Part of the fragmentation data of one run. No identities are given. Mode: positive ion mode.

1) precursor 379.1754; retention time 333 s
379.1757 100
361.1657 68
315.1588 67
343.1547 54
297.1479 52
269.1533 43
361.1272 37
255.1381 37
315.1220 36
333.1327 34
333.1706 31
287.1275 27
241.1230 26
273.1468 23
213.1274 23
173.0965 23
199.1119 23
287.1630 23

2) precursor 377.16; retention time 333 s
377.1591 100
359.1497 39
313.1431 34
331.1544 27
341.1384 21
285.1487 19
295.1328 17
271.1326 16
225.1279 16
267.1379 15
253.1223 14
243.1380 13
341.1763 13
317.1382 13
211.1118 12
313.1795 12
157.1013 12
173.0962 12

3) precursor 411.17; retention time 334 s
329.1384 100
393.1516 100
347.1494 98
375.1401 86
301.1429 78
329.1752 76
287.1279 65
283.1324 53
241.1229 51
187.1114 47
311.1643 47
357.1334 47
375.1884 46
365.1620 46
135.0806 46
123.0805 43
203.1065 43
285.1489 42

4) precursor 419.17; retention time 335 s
419.1693 100
401.1570 21
355.1542 19
373.1653 15
383.1464 14
401.2082 14
337.1431 12
327.1601 11
355.1926 10
309.1480 9
267.1385 9
357.1691 9
337.1806 9
135.0806 9
313.1436 9
281.1531 8
311.1640 8
195.1169 8

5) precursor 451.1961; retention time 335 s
387.1853 100
433.1968 84
415.1799 77
369.1711 72
109.0649 65
433.1452 65
157.1013 62
107.0855 62
405.1971 60
447.3450 59
387.1363 56
341.1759 55
119.0856 52
123.0805 50
299.1275 50
173.0963 49
199.1116 49
267.1375 49

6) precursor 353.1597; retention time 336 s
335.1486 100
289.1434 95
317.1382 77
353.1590 74
243.1382 61
271.1327 58
229.1227 50
307.1540 49
261.1484 40
159.1174 36
247.1329 35
187.1119 33
145.1013 31
171.1171 30
201.1277 29
215.1075 29
293.1381 28
173.1326 28

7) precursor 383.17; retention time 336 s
365.1605 100
319.1544 98
347.1499 86
301.1430 84
259.1330 65
273.1484 63
305.1389 43
329.1380 42
255.1377 42
231.1384 41
291.1589 41
283.1326 41
319.1181 38
173.0958 37
337.1655 37
241.1239 37
119.0857 36
187.1122 36

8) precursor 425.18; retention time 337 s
343.1546 100
389.1596 89
407.1714 89
361.1653 75
315.1587 72
425.1811 71
371.1472 50
297.1482 49
325.1426 46
119.0856 46
273.1486 44
283.1323 44
269.1530 43
173.0959 43
163.0756 43
109.0651 42
301.1431 42
189.0912 41

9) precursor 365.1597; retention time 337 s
347.1498 100
301.1433 96
365.1597 94
329.1386 65
319.1544 62
283.1331 54
255.1384 51
241.1226 43
273.1487 41
259.1333 38
157.1015 31
227.1429 30
329.1747 30
213.1277 30
311.1273 27
287.1278 27
171.1171 26
347.1876 25

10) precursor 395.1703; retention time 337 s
331.1544 100
359.1494 90
395.1698 90
377.1588 87
313.1432 76
285.1487 62
303.1588 43
349.1664 42
271.1331 40
341.1388 38
243.1382 36
267.1383 33
157.1013 31
317.1389 31
187.1121 31
257.1543 30
229.1227 30
171.1172 28

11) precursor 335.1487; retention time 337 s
335.1483 100
317.1386 58
271.1330 49
289.1435 46
243.1378 35
317.1751 30
229.1223 29
299.1279 29
271.1690 22
299.1640 22
257.1167 21
157.1012 21
225.1276 18
187.1116 18
215.1073 18
211.1128 17
145.1014 17
171.1169 17

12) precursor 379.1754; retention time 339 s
379.1751 100
361.1653 70
315.1589 67
343.1548 57
297.1483 47
269.1533 38
333.1700 34
361.1273 34
315.1221 31
333.1334 30
255.1379 28
287.1275 27
157.1014 26
241.1225 26
171.1170 25
287.1638 23
301.1431 23
269.1176 22

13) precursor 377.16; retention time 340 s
377.1591 100
359.1495 48
313.1430 37
331.1543 28
341.1386 22
285.1483 20
267.1382 19
295.1325 18
313.1798 18
359.1877 16
341.1769 16
271.1332 16
225.1279 15
197.1330 15
157.1013 13
299.1282 12
243.1379 12
269.1535 12

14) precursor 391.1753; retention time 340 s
149.0236 100
391.1750 77
373.1655 36
327.1591 30
355.1546 22
345.1702 19
309.1480 17
373.1263 16
299.1637 15
281.1530 14
267.1379 14
285.1478 13
327.1223 13
225.1282 12
167.0341 11
257.1172 10
313.1435 10
171.1165 10

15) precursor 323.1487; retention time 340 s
323.1481 100
305.1380 80
259.1328 67
277.1435 54
231.1381 46
217.1224 42
287.1277 37
305.1746 34
171.1169 34
213.1277 34
241.1223 29
159.1167 29
145.1014 28
287.1639 26
189.1276 26
199.1114 26
245.1173 26
203.1068 26

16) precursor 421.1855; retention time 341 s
421.1869 100
403.1790 38
357.1707 33
311.1641 28
339.1596 28
385.1649 21
269.1532 16
375.1865 15
357.1329 15
403.1363 15
283.1326 14
329.1752 14
109.0648 13
325.1438 13
255.1380 13
171.1175 13
199.1114 13
241.1222 13

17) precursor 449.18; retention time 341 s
449.1806 100
431.1660 41
385.1637 29
413.1509 24
367.1532 23
339.1597 22
279.1375 20
107.0857 18
357.1703 18
109.0645 18
403.1781 17
413.1993 17
321.1486 17
367.1920 16
325.1432 16
215.1070 15
217.0865 14
157.1012 14

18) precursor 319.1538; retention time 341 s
319.1544 100
301.1432 58
273.1489 41
255.1379 36
227.1432 25
213.1277 24
283.1327 21
185.1323 19
171.1172 19
301.1793 19
145.1012 19
259.1331 18
157.1013 15
159.1171 15
173.0961 14
199.1122 14
245.1526 14
161.0963 14

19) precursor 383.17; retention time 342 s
319.1542 100
347.1492 84
365.1608 78
301.1429 73
273.1484 63
259.1331 48
283.1327 47
329.1381 42
337.1657 38
231.1379 37
203.1067 37
255.1385 36
145.1017 35
173.0962 35
217.1226 35
191.1068 34
383.1686 33
157.1018 33

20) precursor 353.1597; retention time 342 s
289.1435 100
335.1488 100
353.1595 92
317.1388 91
271.1330 68
243.1380 62
307.1541 55
229.1227 53
275.1282 48
261.1483 38
159.1171 37
247.1336 35
233.0806 34
317.1744 34
171.1169 33
215.1435 31
201.1276 30
293.1390 30

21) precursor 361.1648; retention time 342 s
361.1643 100
343.1547 43
315.1589 27
297.1483 24
325.1439 21
269.1541 20
255.1386 15
283.1327 12
241.1230 12
301.1443 11
251.1426 11
157.1010 10
237.1272 10
159.0810 10
343.1932 10
119.0856 10
211.1116 10
299.1637 10

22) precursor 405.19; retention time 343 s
405.1930 100
387.1830 60
387.1428 59
341.1760 47
341.1383 43
369.1705 41
359.1483 36
359.1867 33
323.1643 32
313.1428 30
281.1535 27
267.1378 27
295.1694 26
295.1328 26
327.1600 26
313.1798 25
189.0910 22
157.1013 22

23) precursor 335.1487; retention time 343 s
335.1481 100
317.1389 52
289.1435 50
271.1326 44
243.1383 37
229.1227 31
317.1752 28
299.1638 25
245.1532 24
299.1277 23
171.1168 23
157.1014 22
159.1172 21
271.1689 21
211.1119 20
201.1276 19
145.1014 19
225.1278 19

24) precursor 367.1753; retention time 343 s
303.1587 100
349.1656 91
275.1642 87
331.1545 75
285.1484 73
303.1227 66
367.1746 59
257.1539 57
349.1277 53
229.1226 51
243.1379 49
321.1701 42
157.1012 41
275.1281 40
203.1070 38
173.0966 37
257.1168 37
307.1538 36

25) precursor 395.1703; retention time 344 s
395.1696 100
331.1544 79
377.1594 73
313.1430 72
359.1495 71
349.1656 51
285.1484 46
303.1588 36
271.1328 32
267.1375 30
341.1385 30
299.1272 29
229.1225 28
289.1429 28
257.1531 28
317.1381 25
243.1379 24
159.1172 23

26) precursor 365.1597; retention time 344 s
365.1596 100
301.1430 72
347.1494 64
329.1384 47
319.1543 46
283.1326 42
255.1381 41
273.1487 36
347.1862 32
171.1167 29
301.1794 29
241.1230 27
259.1326 27
213.1280 26
329.1748 26
287.1277 24
157.1013 23
231.1380 23

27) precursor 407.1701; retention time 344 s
407.1690 100
389.1573 38
343.1545 38
371.1474 25
297.1481 24
361.1655 21
315.1585 20
325.1433 20
389.2053 20
269.1537 18
283.1327 17
343.1919 17
255.1391 17
171.1170 16
371.1901 16
347.1890 16
301.1430 16
325.1798 15

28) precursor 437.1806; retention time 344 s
437.1821 100
419.1724 52
373.1652 50
355.1544 41
327.1591 30
401.1570 30
309.1486 23
133.1010 23
267.1383 22
161.0961 22
173.0959 20
359.1492 20
225.1279 20
149.0965 20
135.0804 20
383.1477 20
157.1015 19
285.1488 19

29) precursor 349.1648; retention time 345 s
349.1653 100
331.1543 69
285.1485 62
303.1590 50
313.1430 39
257.1535 38
313.0797 37
243.1382 33
267.1379 32
239.1435 28
303.1224 28
271.1331 26
187.1117 24
197.1325 24
171.1167 23
257.1175 23
331.1176 23
229.1221 22

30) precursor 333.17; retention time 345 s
333.1700 100
315.1593 73
269.1537 61
287.1641 44
297.1483 28
315.1229 27
171.1170 25
241.1593 24
287.1282 23
241.1224 23
157.1015 21
213.1274 21
273.1482 21
227.1429 20
269.1177 20
119.0856 20
159.1170 19
107.0856 18

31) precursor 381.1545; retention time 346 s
381.1507 100
317.1385 92
363.1440 76
345.1330 66
271.1330 64
345.1708 64
299.1277 64
299.1637 63
317.1749 59
363.1819 59
335.1493 56
243.1382 52
229.1226 42
215.1074 41
157.1013 40
289.1432 39
171.1167 38
273.1488 36

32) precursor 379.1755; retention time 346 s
379.1751 100
361.1656 72
315.1590 69
343.1547 53
297.1483 43
333.1700 38
361.1271 34
269.1534 33
255.1383 32
287.1641 27
273.1484 26
301.1430 25
333.1327 25
287.1276 24
171.1172 23
213.1275 23
315.1223 23
157.1014 22

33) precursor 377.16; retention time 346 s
377.1588 100
359.1492 38
331.1542 34
313.1433 30
285.1484 24
341.1386 22
271.1327 19
267.1386 14
359.1879 14
295.1327 13
157.1018 12
341.1759 11
243.1385 11
253.1223 11
313.1793 11
225.1280 11
119.0857 11
171.1169 11

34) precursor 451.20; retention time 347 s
433.1909 100
387.1817 91
369.1715 90
415.1779 80
341.1734 74
447.3495 64
397.1625 64
341.1400 61
323.1643 60
369.1283 58
133.1015 57
267.1384 57
173.0967 56
135.0805 54
109.0649 54
309.1484 53
327.1590 52
351.1592 52

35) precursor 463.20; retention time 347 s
463.2049 100
399.1804 37
445.1956 30
381.1694 28
445.1463 26
447.3476 24
427.1759 23
109.0649 21
145.1013 20
107.0855 19
123.0804 19
157.1016 19
121.1012 18
163.0756 18
353.1756 18
211.1123 18
223.1119 18
159.0807 18

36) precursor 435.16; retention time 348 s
435.1576 100
417.1535 24
417.2011 24
399.1856 20
371.1893 20
371.1449 20
325.1802 17
325.1430 17
119.0856 17
107.0854 17
353.1747 17
297.1482 16
109.0650 15
357.1712 15
147.0807 14
183.1166 14
187.1119 13
389.1599 13

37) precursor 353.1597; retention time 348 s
353.1578 100
335.1489 85
317.1386 78
289.1435 74
271.1329 56
307.1542 55
229.1227 52
243.1380 49
261.1487 36
201.1276 34
159.1170 32
187.1120 31
215.1072 30
317.1749 30
247.1322 29
275.1283 29
161.0966 28
335.1858 28

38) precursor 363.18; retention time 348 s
363.1804 100
345.1704 70
299.1639 54
327.1596 45
317.1384 41
345.1327 40
317.1748 35
299.1276 35
271.1328 35
281.1534 33
271.1689 31
257.1531 31
225.1273 27
229.1225 26
157.1010 25
211.1481 24
239.1429 23
285.1485 22

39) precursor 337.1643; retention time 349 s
319.1543 100
337.1647 97
273.1485 71
301.1433 65
291.1594 52
245.1536 38
231.1380 36
255.1386 32
227.1433 31
217.1225 30
273.1128 29
213.1280 28
185.1324 28
277.1438 28
245.1171 28
319.1176 28
159.1172 26
259.1334 26

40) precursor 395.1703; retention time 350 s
395.1692 100
377.1603 94
331.1541 93
359.1496 76
313.1430 62
285.1486 60
349.1653 48
303.1589 45
243.1385 41
267.1380 40
271.1335 37
289.1434 35
183.1171 35
341.1391 33
257.1537 33
215.1073 32
317.1383 30
229.1227 29

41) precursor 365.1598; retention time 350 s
365.1591 100
347.1496 82
301.1433 72
329.1384 50
319.1546 49
255.1384 45
283.1327 42
273.1485 38
347.1871 38
329.1752 35
259.1336 32
241.1226 31
301.1792 28
157.1016 26
283.1692 26
287.1283 26
227.1434 26
231.1377 25

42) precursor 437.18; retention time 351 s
437.1796 100
419.1676 54
401.1557 50
373.1632 50
355.1545 48
327.1582 33
383.1462 29
391.1759 29
281.1537 28
313.1434 26
119.0855 25
135.0805 25
109.0645 24
355.1917 24
157.1013 24
345.1701 23
145.1015 23
107.0858 23

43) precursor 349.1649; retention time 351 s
349.1651 100
331.1543 68
285.1484 56
303.1589 48
313.1430 37
257.1541 34
243.1377 31
331.1174 26
229.1224 25
171.1171 25
267.1378 24
239.1437 22
187.1118 21
271.1331 21
225.1281 20
303.1227 20
197.1326 20
145.1013 19

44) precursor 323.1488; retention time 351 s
323.1483 100
305.1381 72
259.1330 68
277.1436 54
231.1383 50
287.1277 46
217.1226 43
171.1171 38
287.1640 37
305.1748 35
159.1172 33
241.1225 32
259.1692 31
157.1015 31
173.1324 30
175.1122 29
185.1326 28
145.1014 28

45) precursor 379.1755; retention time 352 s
379.1748 100
361.1655 83
315.1587 69
343.1547 53
297.1479 46
333.1697 40
269.1534 38
287.1638 29
255.1382 28
241.1228 24
301.1436 24
361.1270 24
157.1016 23
315.1222 23
227.1425 21
159.1172 21
287.1279 20
273.1478 20

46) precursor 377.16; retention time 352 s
377.1587 100
359.1493 39
313.1431 28
331.1544 27
285.1484 21
267.1379 16
341.1758 16
341.1384 16
313.1796 14
359.1869 14
271.1326 12
253.1225 12
243.1378 11
215.1071 11
317.1389 11
225.1276 10
183.1172 10
315.1587 10

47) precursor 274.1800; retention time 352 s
274.1801 100
112.0758 36
178.1230 8
160.1121 8
174.1276 7
82.0652 5
94.0653 4
188.1432 3
272.1659 3
189.1513 3
146.0968 3
145.1013 2
148.1124 2
134.0963 2
228.1755 2
242.0808 2
105.0698 2
107.0854 2

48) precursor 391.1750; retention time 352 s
149.0235 100
391.1751 84
373.1657 30
327.1591 29
299.1638 16
345.1706 16
309.1484 15
355.1546 15
373.1265 15
281.1537 15
167.0341 11
313.1440 11
171.1171 11
285.1482 11
299.1283 10
345.1328 10
119.0856 9
239.1434 9

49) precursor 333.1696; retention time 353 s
333.1698 100
315.1589 69
269.1536 54
287.1643 52
297.1483 49
119.0859 32
287.1282 31
95.0856 31
227.1425 29
315.1233 28
105.0699 27
241.1227 27
241.1588 27
157.1015 27
213.1272 25
185.1329 25
109.1013 25
81.0701 25

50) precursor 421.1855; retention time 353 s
421.1879 100
403.1763 39
357.1697 36
385.1649 33
339.1594 26
311.1640 25
297.1482 22
375.1822 22
323.1622 19
329.1750 17
107.0855 15
95.0854 15
343.1526 15
311.1272 15
119.0853 14
293.1534 14
357.1330 14
201.0915 14

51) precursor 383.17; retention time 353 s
301.1429 100
319.1542 93
365.1596 90
347.1495 85
273.1486 77
255.1378 64
259.1334 58
329.1385 50
231.1383 44
109.0648 43
337.1687 42
241.1230 39
217.1223 39
157.1015 38
135.0805 37
119.0857 36
291.1588 36
199.1123 35

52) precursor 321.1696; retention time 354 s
321.1693 100
303.1591 83
257.1537 65
275.1641 59
303.1226 40
201.1274 36
257.1176 36
275.1282 35
229.1226 35
285.1485 32
229.1587 31
215.1071 30
173.1326 30
243.1383 28
171.1170 28
159.1171 28
173.0962 27
145.1011 25

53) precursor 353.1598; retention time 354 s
335.1487 100
289.1432 95
353.1572 85
317.1384 74
271.1327 73
243.1380 68
307.1530 61
229.1227 48
261.1482 45
317.1747 40
201.1275 39
247.1333 39
275.1276 37
245.1535 35
173.0966 35
119.0857 35
159.1175 34
107.0855 34

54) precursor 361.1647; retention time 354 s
361.1641 100
343.1550 39
297.1483 27
315.1588 26
269.1538 18
325.1439 16
255.1382 13
299.1636 12
157.1016 11
343.1175 10
199.1115 10
343.1943 10
279.1380 9
283.1333 9
209.1327 9
109.0652 9
227.1429 9
119.0854 9

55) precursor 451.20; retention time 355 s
451.2034 100
433.1900 78
415.1763 69
369.1704 56
387.1816 56
123.0805 42
157.1011 40
447.3452 38
119.0855 36
327.1603 34
229.1225 34
147.0807 34
133.1012 32
109.0649 32
107.0857 31
341.1748 31
323.1638 31
397.1645 31

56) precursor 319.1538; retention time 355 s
319.1540 100
301.1435 48
273.1487 44
255.1380 32
227.1436 26
213.1273 23
301.1800 22
185.1323 21
157.1013 21
171.1168 19
199.1119 19
259.1320 18
231.1370 17
241.1221 17
187.1122 17
145.1013 16
283.1327 16
173.0964 15

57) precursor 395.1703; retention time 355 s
395.1690 100
377.1587 85
331.1541 78
359.1495 67
313.1430 65
285.1484 49
349.1657 47
303.1588 38
317.1387 37
271.1335 34
243.1383 32
171.1169 29
157.1012 29
225.1282 28
267.1380 27
173.0960 26
341.1388 26
331.1916 26

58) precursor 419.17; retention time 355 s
419.1683 100
401.1535 23
355.1539 20
401.2062 16
373.1618 13
327.1596 13
355.1921 12
383.1902 12
309.1484 11
337.1433 11
171.1168 11
313.1427 10
295.1326 9
267.1383 9
109.0649 9
383.1433 9
107.0854 9
281.1531 9

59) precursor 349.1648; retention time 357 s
349.1653 100
331.1543 61
285.1485 60
303.1591 50
257.1536 37
313.1431 36
243.1376 30
267.1382 22
239.1433 21
197.1328 20
225.1280 20
171.1172 20
271.1333 20
145.1010 19
229.1225 19
289.1444 18
157.1013 18
331.1176 18

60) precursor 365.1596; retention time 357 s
365.1585 100
347.1492 65
301.1431 52
329.1377 42
319.1542 40
255.1382 34
329.1755 33
347.1865 33
273.1489 27
259.1330 26
241.1228 25
171.1167 25
283.1329 24
157.1012 24
213.1271 24
301.1795 24
227.1431 23
283.1688 22

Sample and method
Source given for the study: environmental samples
Acquired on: Q Exactive
Preparation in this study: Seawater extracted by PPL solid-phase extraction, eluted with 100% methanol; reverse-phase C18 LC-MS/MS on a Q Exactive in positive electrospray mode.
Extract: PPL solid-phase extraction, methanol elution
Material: seawater dissolved organic matter
Latitude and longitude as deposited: 34.85 N, 121.50 W
Method: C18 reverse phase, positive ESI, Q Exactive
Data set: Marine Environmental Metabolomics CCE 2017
